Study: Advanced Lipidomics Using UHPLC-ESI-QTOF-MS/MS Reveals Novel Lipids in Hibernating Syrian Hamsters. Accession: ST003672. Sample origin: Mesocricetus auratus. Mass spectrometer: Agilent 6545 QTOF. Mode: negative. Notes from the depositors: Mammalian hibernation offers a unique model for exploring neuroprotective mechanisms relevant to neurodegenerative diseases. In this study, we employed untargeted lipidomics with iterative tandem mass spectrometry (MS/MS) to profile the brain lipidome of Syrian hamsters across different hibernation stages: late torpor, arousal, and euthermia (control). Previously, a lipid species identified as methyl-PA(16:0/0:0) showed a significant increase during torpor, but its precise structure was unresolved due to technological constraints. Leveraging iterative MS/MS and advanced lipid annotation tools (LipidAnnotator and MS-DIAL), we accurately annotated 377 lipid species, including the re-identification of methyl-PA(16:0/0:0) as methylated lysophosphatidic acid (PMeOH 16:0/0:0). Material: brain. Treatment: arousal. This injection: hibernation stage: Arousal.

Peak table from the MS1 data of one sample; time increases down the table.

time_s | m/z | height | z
1051 | 774.969 | 2.1e3 | 1
1051 | 804.935 | 8.2e2 | -
1051 | 145.049 | 8.2e2 | -
1052 | 776.961 | 1.0e3 | -
1052 | 566.998 | 7.3e2 | -
1052 | 307.996 | 7.0e2 | -
1053 | 605.022 | 1.5e3 | -
1053 | 790.946 | 7.2e2 | -
1054 | 362.980 | 2.0e3 | -
1054 | 828.979 | 7.7e2 | -
1055 | 745.006 | 7.6e2 | -
1055 | 526.988 | 1.8e3 | -
1057 | 771.016 | 2.0e3 | -
1057 | 444.983 | 1.9e3 | -
1057 | 902.936 | 7.0e2 | -
1059 | 801.015 | 7.4e2 | -
1059 | 482.297 | 7.0e2 | -
1060 | 633.018 | 2.6e3 | 1
1060 | 359.186 | 1.0e3 | -
1060 | 169.086 | 7.4e2 | -
1060 | 482.319 | 8.6e2 | -
1061 | 407.186 | 1.8e3 | -
1062 | 818.950 | 8.7e2 | -
1063 | 101.001 | 1.5e3 | -
1063 | 776.964 | 1.0e3 | -
1063 | 498.992 | 6.9e2 | -
1063 | 648.994 | 6.7e2 | -
1064 | 830.959 | 6.8e2 | -
1064 | 693.971 | 1.0e3 | -
1064 | 426.366 | 6.9e2 | -
1064 | 221.153 | 7.9e2 | -
1064 | 139.005 | 7.7e2 | -
1065 | 353.203 | 1.1e3 | -
1065 | 282.951 | 1.0e3 | -
1066 | 509.020 | 1.3e3 | -
1066 | 611.275 | 9.4e2 | -
1066 | 692.968 | 1.5e3 | -
1066 | 842.975 | 7.1e2 | -
1067 | 486.972 | 2.1e3 | -
1067 | 591.021 | 7.6e2 | -
1068 | 776.960 | 1.0e3 | -
1068 | 443.258 | 7.2e2 | -
1068 | 745.014 | 6.8e2 | -
1068 | 759.999 | 7.0e2 | -
1069 | 732.982 | 1.7e3 | -
1069 | 567.007 | 7.1e2 | -
1070 | 788.966 | 7.4e2 | -
1070 | 364.955 | 7.0e2 | -
1070 | 775.973 | 7.4e2 | -
1071 | 355.284 | 7.2e2 | -
1072 | 842.963 | 6.9e2 | -
1074 | 488.969 | 8.9e2 | -
1074 | 801.987 | 7.1e2 | -
1075 | 238.073 | 9.2e2 | -
1075 | 242.220 | 7.4e2 | -
1076 | 130.943 | 9.1e2 | -
1076 | 401.018 | 8.1e2 | -
1076 | 102.931 | 2.3e3 | -
1076 | 137.024 | 6.6e2 | -
1076 | 844.950 | 1.4e3 | -
1076 | 495.040 | 1.3e3 | -
1076 | 910.991 | 7.1e2 | -
1077 | 813.007 | 1.7e3 | -
1077 | 938.989 | 1.3e3 | -
1077 | 880.997 | 1.3e3 | -
1077 | 757.020 | 4.5e3 | 1
1077 | 635.008 | 2.4e3 | 1
1077 | 856.973 | 2.2e3 | -
1077 | 814.988 | 2.2e3 | -
1077 | 898.963 | 1.2e3 | -
1077 | 882.981 | 1.0e3 | 1
1077 | 1006.980 | 8.8e2 | -
1077 | 221.003 | 7.8e2 | -
1077 | 842.963 | 7.5e2 | 1
1078 | 924.979 | 3.7e3 | 1
1078 | 884.964 | 2.8e3 | -
1078 | 964.993 | 2.1e3 | -
1078 | 759.000 | 1.8e3 | -
1078 | 839.026 | 1.5e3 | -
1078 | 1170.985 | 1.3e3 | -
1078 | 131.034 | 1.3e3 | -
1078 | 1046.994 | 1.2e3 | 1
1078 | 1088.984 | 1.0e3 | -
1078 | 1128.995 | 8.1e2 | -
1078 | 1262.854 | 7.8e2 | -
1078 | 678.970 | 7.2e2 | -
1078 | 1252.987 | 7.1e2 | -
1078 | 1376.980 | 7.0e2 | -
1078 | 117.019 | 1.5e3 | -
1078 | 554.977 | 1.3e3 | -
1078 | 348.983 | 9.2e2 | -
1078 | 181.071 | 9.2e2 | -
1078 | 636.980 | 8.7e2 | -
1078 | 145.050 | 7.8e2 | -
1078 | 862.967 | 7.5e2 | -
1078 | 472.975 | 7.2e2 | -
1078 | 173.081 | 7.0e2 | -
1078 | 341.107 | 6.8e2 | -
1079 | 183.004 | 2.7e3 | -
1079 | 656.975 | 2.5e3 | 1
1079 | 780.966 | 1.8e3 | 1
1079 | 388.999 | 1.5e3 | -
1079 | 430.987 | 1.2e3 | -
1079 | 842.592 | 1.2e3 | 1
1079 | 186.897 | 1.2e3 | -
1079 | 512.990 | 1.2e3 | -
1079 | 101.002 | 1.1e3 | -
1079 | 816.575 | 1.1e3 | -
1079 | 111.043 | 1.0e3 | -
1079 | 676.996 | 9.6e2 | -
1079 | 844.603 | 9.6e2 | -
1079 | 636.901 | 8.0e2 | -
1079 | 134.989 | 7.9e2 | -
1079 | 134.894 | 7.0e2 | -
1079 | 842.894 | 6.8e2 | -
1079 | 594.992 | 6.8e2 | -
1079 | 123.968 | 3.1e3 | -
1079 | 184.897 | 3.0e3 | -
1079 | 1020.025 | 3.0e3 | 1
1079 | 410.966 | 2.8e3 | -
1079 | 492.969 | 2.6e3 | -
1079 | 698.963 | 2.2e3 | 1
1079 | 553.005 | 2.0e3 | -
1079 | 471.001 | 1.9e3 | -
1079 | 224.912 | 1.2e3 | -
1079 | 204.972 | 1.2e3 | -
1079 | 188.898 | 1.1e3 | -
1079 | 328.963 | 9.8e2 | -
1079 | 180.991 | 9.5e2 | -
1079 | 308.887 | 9.2e2 | -
1079 | 762.919 | 9.2e2 | -
1079 | 598.913 | 8.3e2 | -
1079 | 1019.024 | 7.8e2 | -
1079 | 904.954 | 7.5e2 | -
1079 | 184.003 | 6.9e2 | -
1080 | 116.928 | 4.8e3 | -
1080 | 126.058 | 4.3e3 | -
1080 | 120.923 | 2.6e3 | -
1080 | 306.996 | 2.2e3 | -
1080 | 574.972 | 2.1e3 | -
1080 | 1039.925 | 1.5e3 | 1
1080 | 142.940 | 1.1e3 | -
1080 | 616.960 | 1.0e3 | -
1080 | 680.915 | 8.9e2 | -
1080 | 266.981 | 8.0e2 | -
1080 | 106.990 | 1.4e3 | -
1080 | 169.984 | 1.1e3 | -
1080 | 268.928 | 9.8e2 | -
1080 | 822.955 | 8.9e2 | -
1080 | 186.018 | 8.5e2 | -
1080 | 247.978 | 7.3e2 | -
1080 | 134.865 | 6.7e2 | -
1081 | 200.945 | 2.9e3 | -
1081 | 364.952 | 1.7e3 | -
1081 | 528.961 | 1.5e3 | -
1081 | 610.965 | 1.4e3 | -
1081 | 187.014 | 1.3e3 | -
1081 | 215.046 | 8.9e2 | -
1081 | 734.956 | 8.5e2 | -
1081 | 131.010 | 8.4e2 | -
1081 | 470.897 | 7.7e2 | -
1081 | 652.949 | 7.1e2 | -
1081 | 282.949 | 2.7e3 | -
1081 | 446.956 | 1.5e3 | -
1081 | 169.972 | 7.8e2 | -
1081 | 193.005 | 7.3e2 | -
1082 | 149.979 | 1.8e3 | -
1082 | 1006.009 | 1.2e3 | -
1082 | 260.873 | 6.8e2 | -
1082 | 172.998 | 2.2e3 | -
1082 | 178.842 | 2.1e3 | -
1082 | 176.843 | 1.4e3 | -
1082 | 150.999 | 1.0e3 | -
1082 | 180.839 | 9.7e2 | -
1082 | 514.963 | 7.5e2 | -
1082 | 172.002 | 6.8e2 | -
1083 | 222.791 | 9.0e2 | -
1083 | 184.944 | 3.6e3 | -
1084 | 114.997 | 7.2e2 | -
1084 | 244.911 | 1.1e3 | -
1086 | 469.007 | 1.1e3 | -
1088 | 110.007 | 1.3e3 | -
1093 | 208.964 | 7.3e2 | -
1097 | 169.984 | 7.6e2 | -
1098 | 492.970 | 7.8e2 | -
1099 | 469.027 | 7.4e2 | -
1103 | 469.021 | 7.2e2 | -
1109 | 469.027 | 7.7e2 | -
1112 | 169.984 | 6.9e2 | -
1114 | 187.961 | 7.1e2 | -
1119 | 169.973 | 9.5e2 | -
1125 | 469.027 | 1.0e3 | -
